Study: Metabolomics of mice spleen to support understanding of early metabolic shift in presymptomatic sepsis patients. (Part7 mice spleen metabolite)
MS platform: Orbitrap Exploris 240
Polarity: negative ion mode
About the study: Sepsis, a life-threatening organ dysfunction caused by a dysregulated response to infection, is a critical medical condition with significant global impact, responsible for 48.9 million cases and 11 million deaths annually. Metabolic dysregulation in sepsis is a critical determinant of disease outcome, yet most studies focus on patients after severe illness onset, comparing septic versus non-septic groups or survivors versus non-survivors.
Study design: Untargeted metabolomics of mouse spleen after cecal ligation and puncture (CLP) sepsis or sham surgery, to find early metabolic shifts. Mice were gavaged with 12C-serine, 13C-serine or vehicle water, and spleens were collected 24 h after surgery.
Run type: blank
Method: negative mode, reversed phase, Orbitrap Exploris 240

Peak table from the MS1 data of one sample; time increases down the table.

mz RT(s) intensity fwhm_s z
261.901 717 3.1e4 7 -
488.808 717 2.8e4 9 -
309.857 718 4.5e4 140 -
611.718 718 4.0e4 11 -
464.163 718 3.7e4 14 -
181.907 718 3.1e4 10 -
477.778 718 3.0e4 11 -
422.231 718 2.9e4 11 -
451.808 718 4.1e4 26 -
679.705 718 2.6e4 7 -
159.947 718 2.5e4 7 -
330.899 719 3.8e4 7 -
335.881 719 3.3e4 7 -
402.851 719 3.0e4 13 -
321.889 719 3.0e4 11 -
493.855 719 2.7e4 4 -
314.849 719 2.6e4 8 -
494.814 719 2.4e4 4 -
176.949 720 3.6e4 14 -
236.920 720 2.7e4 6 -
187.936 720 2.5e4 9 -
432.182 720 2.5e4 5 -
557.814 720 2.4e4 6 -
318.891 720 3.1e4 13 -
437.814 720 3.0e4 15 -
199.894 720 3.0e4 7 -
180.919 720 2.7e4 4 -
321.872 720 2.5e4 5 -
231.871 721 4.1e4 125 -
669.749 721 3.9e4 32 -
414.851 721 3.5e4 16 -
324.908 721 3.2e4 28 -
238.858 721 3.1e4 9 -
152.978 721 3.0e4 9 -
450.843 721 2.9e4 3 -
500.784 721 2.6e4 10 -
556.720 721 4.2e4 28 -
306.908 721 3.3e4 10 -
606.788 721 2.7e4 7 -
343.893 722 3.2e4 17 -
